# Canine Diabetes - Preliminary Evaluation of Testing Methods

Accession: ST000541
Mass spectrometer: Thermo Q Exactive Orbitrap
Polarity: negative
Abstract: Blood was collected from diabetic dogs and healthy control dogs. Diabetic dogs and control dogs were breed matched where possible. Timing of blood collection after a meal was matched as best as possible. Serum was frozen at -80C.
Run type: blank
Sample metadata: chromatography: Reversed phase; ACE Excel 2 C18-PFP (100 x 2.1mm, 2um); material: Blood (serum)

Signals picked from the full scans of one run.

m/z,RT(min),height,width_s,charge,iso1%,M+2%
164.046,15.51,5.2e4,2,-,-,-
184.063,15.51,5.0e4,1,-,-,-
210.078,15.51,4.7e4,1,-,-,-
125.036,15.51,4.7e4,2,-,-,-
189.078,15.51,4.7e4,1,-,-,-
121.041,15.51,4.5e4,2,-,-,-
82.029,15.51,4.4e4,6,-,-,-
202.073,15.51,4.2e4,4,-,-,-
173.047,15.51,4.0e4,1,-,-,-
160.063,15.51,4.0e4,1,-,-,-
111.020,15.51,4.0e4,3,-,-,-
162.067,15.51,4.0e4,1,-,-,-
173.083,15.51,4.0e4,3,-,-,-
146.036,15.51,3.9e4,2,-,-,-
177.078,15.51,3.9e4,2,-,-,-
156.057,15.51,3.6e4,2,-,-,-
150.031,15.51,3.3e4,1,-,-,-
160.052,15.51,3.3e4,1,-,-,-
127.051,15.51,3.3e4,2,-,-,-
147.031,15.51,3.3e4,2,-,-,-
150.067,15.51,7.7e4,7,-,-,-
140.047,15.51,5.2e4,5,-,-,-
190.073,15.51,4.3e4,2,-,-,-
187.062,15.51,3.8e4,1,-,-,-
170.047,15.51,3.2e4,3,-,-,-
258.916,15.52,3.5e4,2,-,-,-
338.761,15.53,3.7e4,3,-,-,-
112.999,15.53,9.0e4,8,-,-,-
82.041,15.53,4.5e4,9,-,-,-
820.561,15.53,3.8e4,5,-,-,-
80.025,15.53,3.6e4,1,-,-,-
257.857,15.54,4.7e4,36,-,-,-
97.041,15.54,3.8e4,3,-,-,-
99.925,15.54,3.1e5,3,-,-,-
844.558,15.54,6.8e4,175,-,-,-
117.061,15.55,9.0e4,3,-,-,-
116.799,15.55,5.2e4,3,-,-,-
144.032,15.55,3.7e4,3,-,-,-
90.009,15.55,9.6e4,1,-,-,-
113.035,15.55,4.1e4,2,-,-,-
133.041,15.55,3.7e4,2,-,-,-
116.795,15.57,7.3e4,3,-,-,-
258.845,15.57,3.4e4,2,-,-,-
121.041,15.58,4.1e4,2,-,-,-
147.067,15.58,7.8e4,6,-,-,-
196.972,15.58,4.2e4,1,-,-,-
116.964,15.59,1.0e5,2,-,-,-
117.061,15.61,6.1e4,1,-,-,-
257.845,15.61,8.7e4,137,-,-,-
284.841,15.61,4.2e4,11,-,-,-
99.925,15.63,3.1e5,9,-,-,-
320.890,15.64,3.4e4,1,-,-,-
214.859,15.65,1.4e5,165,-,-,-
155.036,15.65,5.9e4,1,-,-,-
189.078,15.65,4.3e4,3,-,-,-
202.073,15.65,4.0e4,2,-,-,-
161.083,15.65,3.7e4,2,-,-,-
162.067,15.65,3.3e4,2,-,-,-
198.078,15.65,4.8e4,2,-,-,-
116.796,15.66,6.2e4,2,-,-,-
82.029,15.66,3.5e4,2,-,-,-
240.059,15.66,1.2e5,3,-,-,-
581.140,15.66,1.2e5,2,1,47,33
91.022,15.66,4.6e4,4,-,-,-
223.028,15.67,8.5e4,4,-,-,-
241.056,15.67,8.3e4,3,-,-,-
285.065,15.67,3.5e4,2,-,-,-
82.954,15.67,5.4e4,30,-,-,-
90.009,15.67,9.8e4,2,-,-,-
95.025,15.67,5.0e4,3,-,-,-
97.040,15.67,4.3e4,2,-,-,-
207.934,15.67,3.5e4,4,-,-,-
104.025,15.68,8.4e4,2,-,-,-
147.067,15.68,7.0e4,8,-,-,-
117.063,15.68,3.4e4,3,-,-,-
186.078,15.69,8.3e4,2,-,-,-
159.067,15.69,7.7e4,2,-,-,-
198.078,15.69,4.6e4,2,-,-,-
155.036,15.69,4.4e4,1,-,-,-
141.021,15.69,4.2e4,2,-,-,-
121.041,15.69,3.8e4,2,-,-,-
225.089,15.69,3.7e4,1,-,-,-
187.062,15.69,3.6e4,2,-,-,-
140.047,15.69,3.6e4,2,-,-,-
80.025,15.69,3.5e4,5,-,-,-
202.073,15.69,3.4e4,2,-,-,-
169.052,15.69,3.3e4,2,-,-,-
160.052,15.69,3.3e4,2,-,-,-
173.047,15.69,3.2e4,2,-,-,-
148.052,15.69,1.3e5,2,-,-,-
162.067,15.69,4.6e4,2,-,-,-
160.063,15.69,4.1e4,2,-,-,-
108.040,15.69,3.8e4,2,-,-,-
188.058,15.69,3.5e4,1,-,-,-
820.563,15.69,3.4e4,1,-,-,-
951.525,15.70,3.3e4,3,-,-,-
110.036,15.71,2.9e5,5,-,-,-
205.966,15.71,2.1e5,13,1,11,-
133.052,15.71,1.9e5,2,-,-,-
91.030,15.71,1.2e5,5,-,-,-
194.974,15.71,1.0e5,1,-,-,-
175.062,15.71,6.8e4,1,-,-,-
191.057,15.71,6.7e4,6,-,-,-
196.972,15.71,5.4e4,2,-,-,-
135.031,15.71,5.3e4,2,-,-,-
140.047,15.71,4.5e4,2,-,-,-
150.031,15.71,3.6e4,1,-,-,-
188.058,15.71,3.4e4,2,-,-,-
210.078,15.71,3.4e4,1,-,-,-
124.028,15.71,3.3e4,1,-,-,-
124.052,15.71,2.0e5,1,-,-,-
132.057,15.71,1.8e5,1,-,-,-
171.067,15.71,1.1e5,2,-,-,-
117.060,15.71,1.1e5,3,1,9,-
123.056,15.71,9.1e4,5,-,-,-
150.067,15.71,7.6e4,1,-,-,-
134.072,15.71,6.9e4,1,-,-,-
125.036,15.71,6.3e4,1,-,-,-
184.063,15.71,5.8e4,3,-,-,-
144.057,15.71,5.6e4,1,-,-,-
190.073,15.71,5.1e4,1,-,-,-
177.078,15.71,5.0e4,3,-,-,-
160.063,15.71,4.1e4,1,-,-,-
113.035,15.71,3.6e4,5,-,-,-
213.089,15.71,3.4e4,3,-,-,-
116.799,15.72,6.7e4,2,-,-,-
180.900,15.72,3.6e4,2,-,-,-
816.527,15.73,5.2e4,6,-,-,-
97.041,15.74,4.1e4,1,-,-,-
158.941,15.74,3.2e4,4,-,-,-
116.795,15.74,9.8e4,2,-,-,-
117.063,15.75,6.0e4,3,-,-,-
90.009,15.78,7.8e4,3,-,-,-
175.062,15.78,6.5e4,2,-,-,-
816.522,15.78,4.7e4,3,-,-,-
121.040,15.78,3.6e4,1,-,-,-
112.999,15.78,1.0e5,9,-,-,-
375.132,15.78,3.9e4,2,-,-,-
98.939,15.79,2.0e5,81,-,-,-
141.021,15.79,4.3e4,2,-,-,-
155.036,15.79,4.0e4,4,-,-,-
170.047,15.79,3.3e4,1,-,-,-
132.900,15.79,2.0e5,42,-,-,-
137.892,15.79,1.6e5,47,-,-,-
161.914,15.80,3.4e4,3,-,-,-
99.925,15.80,3.1e5,15,-,-,-
177.078,15.81,3.7e4,2,-,-,-
207.935,15.81,3.4e4,4,-,-,-
185.916,15.82,8.8e4,201,-,-,-
134.072,15.82,5.6e4,2,-,-,-
144.057,15.82,5.2e4,1,-,-,-
189.078,15.82,4.7e4,2,-,-,-
198.078,15.82,4.6e4,2,-,-,-
121.040,15.82,4.3e4,2,-,-,-
187.062,15.82,3.3e4,2,-,-,-
125.929,15.82,3.2e4,4,-,-,-
116.795,15.83,7.8e4,2,-,-,-
117.061,15.83,7.7e4,3,-,-,-
82.029,15.85,5.0e4,1,-,-,-
155.036,15.85,4.2e4,2,-,-,-
196.063,15.85,3.2e4,1,-,-,-
332.846,15.85,3.9e4,43,-,-,-
90.009,15.87,9.6e4,1,-,-,-
286.841,15.87,8.9e4,119,-,-,-
112.999,15.87,9.3e4,8,-,-,-
116.962,15.87,1.5e5,34,-,-,-
194.974,15.89,1.0e5,1,-,-,-
186.078,15.89,8.8e4,1,-,-,-
134.072,15.89,6.3e4,1,-,-,-
184.063,15.89,6.3e4,1,-,-,-
198.078,15.89,6.0e4,2,-,-,-
196.972,15.89,4.4e4,1,-,-,-
177.078,15.89,4.2e4,1,-,-,-
190.073,15.89,3.7e4,3,-,-,-
225.089,15.89,3.5e4,2,-,-,-
121.041,15.89,3.5e4,4,-,-,-
159.067,15.89,9.1e4,1,-,-,-
155.036,15.89,5.3e4,1,-,-,-
144.057,15.89,4.5e4,3,-,-,-
210.078,15.89,4.1e4,2,-,-,-
150.031,15.89,4.0e4,1,-,-,-
133.041,15.89,3.7e4,1,-,-,-
173.083,15.89,3.4e4,2,-,-,-
117.060,15.90,6.4e4,2,-,-,-
288.837,15.90,3.4e4,37,-,-,-
816.529,15.90,4.8e4,21,-,-,-
193.932,15.91,4.0e4,14,-,-,-
194.974,15.92,1.2e5,2,-,-,-
108.020,15.92,1.1e5,2,-,-,-
160.063,15.92,5.8e4,3,-,-,-
155.036,15.92,5.7e4,1,-,-,-
125.036,15.92,5.5e4,2,-,-,-
162.067,15.92,5.1e4,1,-,-,-
104.025,15.92,5.1e4,2,-,-,-
141.021,15.92,4.7e4,1,-,-,-
196.972,15.92,4.4e4,2,-,-,-
187.062,15.92,4.2e4,1,-,-,-
135.031,15.92,4.1e4,2,-,-,-
95.025,15.92,4.1e4,2,-,-,-
113.035,15.92,3.9e4,2,-,-,-
202.073,15.92,3.8e4,3,-,-,-
182.047,15.92,3.6e4,3,-,-,-
165.078,15.92,3.6e4,2,-,-,-
147.031,15.92,3.5e4,2,-,-,-
127.052,15.92,3.3e4,1,-,-,-
184.063,15.94,4.1e4,1,-,-,-
338.761,15.94,3.4e4,3,-,-,-
82.954,15.95,5.3e4,55,-,-,-
195.811,15.95,4.5e4,2,-,-,-
269.131,15.96,3.7e4,7,-,-,-
119.924,15.96,3.7e4,20,-,-,-
148.052,15.97,1.3e5,2,-,-,-
175.062,15.97,7.1e4,1,-,-,-
150.067,15.97,7.0e4,4,-,-,-
155.036,15.97,5.7e4,1,-,-,-
198.078,15.97,5.7e4,1,-,-,-
173.047,15.97,5.2e4,2,-,-,-
135.031,15.97,5.1e4,1,-,-,-
184.063,15.97,4.8e4,1,-,-,-
162.067,15.97,4.5e4,2,-,-,-
160.063,15.97,4.4e4,1,-,-,-
225.089,15.97,4.2e4,1,-,-,-
189.078,15.97,4.1e4,2,-,-,-
164.047,15.97,4.0e4,2,-,-,-
169.052,15.97,4.0e4,2,-,-,-
160.052,15.97,3.7e4,1,-,-,-
213.089,15.97,3.7e4,1,-,-,-
188.058,15.97,3.6e4,3,-,-,-
210.078,15.97,3.4e4,1,-,-,-
146.036,15.97,3.2e4,2,-,-,-
159.031,15.97,3.2e4,1,-,-,-
141.021,15.97,3.2e4,1,-,-,-
117.060,15.98,7.1e4,2,-,-,-
533.182,15.98,4.0e4,3,-,-,-
116.795,15.99,5.3e4,3,-,-,-
99.925,15.99,2.8e5,2,-,-,-
90.009,15.99,8.5e4,1,-,-,-
83.930,15.99,3.5e4,4,-,-,-
127.897,15.99,3.4e4,3,-,-,-
97.041,15.99,3.3e4,6,-,-,-
116.895,15.99,1.5e5,71,-,-,-
184.063,15.99,4.2e4,3,-,-,-
220.849,16.00,1.4e5,194,-,-,-
112.999,16.00,9.0e4,5,-,-,-
116.962,16.01,1.4e5,9,-,-,-
198.078,16.01,4.0e4,3,-,-,-
82.029,16.01,3.8e4,5,-,-,-
121.041,16.01,3.6e4,4,-,-,-
202.073,16.01,3.5e4,2,-,-,-
140.047,16.01,3.3e4,3,-,-,-
927.524,16.03,9.0e4,137,-,-,-
90.933,16.05,9.3e4,77,-,-,-
90.009,16.05,7.3e4,1,-,-,-
99.925,16.06,2.9e5,4,-,-,-
93.020,16.09,3.2e4,2,-,-,-
144.032,16.09,3.7e4,2,-,-,-
174.863,16.10,1.2e5,172,-,-,-
198.078,16.10,5.9e4,1,-,-,-
155.036,16.10,5.0e4,1,-,-,-
202.073,16.10,4.7e4,1,-,-,-
182.047,16.10,3.9e4,2,-,-,-
161.083,16.10,3.6e4,1,-,-,-
200.859,16.10,4.1e4,37,-,-,-
186.078,16.12,1.1e5,1,-,-,-
159.068,16.12,1.1e5,1,-,-,-
172.063,16.12,9.8e4,1,-,-,-
175.062,16.12,6.8e4,2,-,-,-
134.072,16.12,6.8e4,1,-,-,-
198.078,16.12,6.4e4,1,-,-,-
144.057,16.12,5.6e4,1,-,-,-
155.036,16.12,5.5e4,1,-,-,-
184.063,16.12,5.3e4,3,-,-,-
196.972,16.12,5.0e4,1,-,-,-
121.041,16.12,4.9e4,1,-,-,-
177.078,16.12,4.8e4,4,-,-,-
173.047,16.12,4.7e4,1,-,-,-
164.046,16.12,4.7e4,1,-,-,-
146.072,16.12,4.3e4,2,-,-,-
170.047,16.12,4.2e4,2,-,-,-
162.067,16.12,4.2e4,1,-,-,-
225.089,16.12,4.2e4,1,-,-,-
156.057,16.12,4.1e4,2,-,-,-
189.078,16.12,4.1e4,1,-,-,-
187.062,16.12,3.9e4,1,-,-,-
111.020,16.12,3.7e4,4,-,-,-
196.063,16.12,3.7e4,1,-,-,-
160.052,16.12,3.5e4,2,-,-,-
210.078,16.12,3.4e4,2,-,-,-
214.073,16.12,3.3e4,2,-,-,-
188.058,16.12,3.2e4,2,-,-,-
116.795,16.12,3.8e4,6,-,-,-
116.798,16.12,3.8e4,6,-,-,-
90.009,16.13,1.2e5,1,-,-,-
104.025,16.13,1.0e5,1,-,-,-
95.025,16.13,6.4e4,2,-,-,-
135.031,16.13,5.1e4,11,-,-,-
150.031,16.13,3.9e4,2,-,-,-
97.041,16.13,3.8e4,2,-,-,-
80.025,16.13,3.8e4,1,-,-,-
146.036,16.13,3.7e4,2,-,-,-
195.906,16.14,3.7e4,16,-,-,-
99.925,16.15,2.8e5,5,-,-,-
950.520,16.15,5.2e4,44,-,-,-
851.565,16.15,3.2e4,3,-,-,-
116.962,16.16,1.4e5,7,-,-,-
102.933,16.16,1.8e5,49,-,-,-
123.056,16.17,8.9e4,9,-,-,-
113.035,16.17,3.9e4,1,-,-,-
116.795,16.19,6.4e4,3,-,-,-
117.063,16.20,4.4e4,1,-,-,-
90.009,16.20,1.4e5,2,-,-,-
97.041,16.20,5.1e4,2,-,-,-
156.057,16.20,3.7e4,2,-,-,-
137.035,16.20,3.5e4,5,-,-,-
776.545,16.22,4.1e4,18,-,-,-
82.029,16.22,3.7e4,5,-,-,-
120.057,16.22,3.1e5,4,1,9,-
122.036,16.22,2.8e5,3,-,-,-
163.062,16.22,2.6e5,8,-,-,-
132.057,16.22,2.6e5,1,1,5,-
157.052,16.22,2.5e5,4,1,8,-
136.051,16.22,2.5e5,4,-,-,-
118.041,16.22,2.0e5,7,-,-,-
134.036,16.22,1.9e5,7,-,-,-
148.052,16.22,1.8e5,2,-,-,-
121.052,16.22,1.7e5,8,-,-,-
171.067,16.22,1.4e5,1,-,-,-
159.067,16.22,1.3e5,2,-,-,-
147.067,16.22,1.1e5,2,-,-,-
107.025,16.22,1.1e5,9,-,-,-
108.020,16.22,1.0e5,7,-,-,-
184.063,16.22,8.9e4,1,-,-,-
175.062,16.22,8.8e4,2,-,-,-
104.025,16.22,8.4e4,6,-,-,-
138.067,16.22,8.2e4,9,-,-,-
150.067,16.22,8.2e4,6,-,-,-
158.047,16.22,7.4e4,12,-,-,-
191.057,16.22,7.4e4,6,-,-,-
161.047,16.22,7.0e4,4,-,-,-
198.078,16.22,6.9e4,1,-,-,-
155.036,16.22,6.7e4,1,-,-,-
189.078,16.22,6.4e4,1,-,-,-
121.041,16.22,6.4e4,2,-,-,-
202.073,16.22,6.0e4,1,-,-,-
182.047,16.22,5.5e4,1,-,-,-
164.046,16.22,5.5e4,1,-,-,-
177.078,16.22,5.3e4,2,-,-,-
210.078,16.22,5.3e4,1,-,-,-
140.047,16.22,5.2e4,2,-,-,-
173.083,16.22,5.2e4,1,-,-,-
225.089,16.22,5.2e4,1,-,-,-
169.052,16.22,5.1e4,2,-,-,-
190.073,16.22,5.1e4,2,-,-,-
173.047,16.22,4.9e4,1,-,-,-
162.067,16.22,4.9e4,2,-,-,-
161.083,16.22,4.8e4,1,-,-,-
146.036,16.22,4.8e4,1,-,-,-
160.063,16.22,4.7e4,2,-,-,-
187.062,16.22,4.7e4,1,-,-,-
159.031,16.22,4.6e4,2,-,-,-
113.035,16.22,4.4e4,3,-,-,-
213.089,16.22,4.3e4,1,-,-,-
141.021,16.22,4.2e4,1,-,-,-
160.052,16.22,4.2e4,1,-,-,-
117.029,16.22,4.1e4,1,-,-,-
200.058,16.22,4.0e4,1,-,-,-
127.051,16.22,3.8e4,4,-,-,-
214.074,16.22,3.7e4,1,-,-,-
135.068,16.22,3.7e4,1,-,-,-
112.052,16.22,3.4e4,1,-,-,-
211.074,16.22,3.4e4,1,-,-,-
137.047,16.22,3.4e4,1,-,-,-
123.020,16.22,3.4e4,1,-,-,-
216.089,16.22,3.4e4,1,-,-,-
165.078,16.22,3.3e4,1,-,-,-
116.962,16.22,1.3e5,6,-,-,-
117.061,16.23,8.2e4,2,-,-,-
922.579,16.23,7.4e4,117,-,-,-
219.853,16.23,5.3e4,124,-,-,-
116.798,16.24,4.7e4,2,-,-,-
240.060,16.24,3.7e4,3,-,-,-
533.181,16.24,7.6e4,5,1,32,-
160.052,16.25,3.6e4,2,-,-,-
156.057,16.25,3.6e4,3,-,-,-
187.062,16.25,4.4e4,1,-,-,-
135.068,16.25,3.7e4,1,-,-,-
275.011,16.25,3.2e4,2,-,-,-
112.999,16.26,1.0e5,5,-,-,-
202.073,16.26,4.0e4,2,-,-,-
200.094,16.26,3.9e4,2,-,-,-
173.083,16.26,3.9e4,2,-,-,-
150.031,16.26,3.6e4,7,-,-,-
946.580,16.27,3.3e4,2,-,-,-
82.041,16.28,3.7e4,27,-,-,-
207.935,16.28,3.6e4,7,-,-,-
93.020,16.28,3.6e4,3,-,-,-
99.925,16.29,2.6e5,2,-,-,-
127.897,16.29,3.3e4,2,-,-,-
117.060,16.30,6.6e4,4,-,-,-
116.795,16.31,5.9e4,3,-,-,-
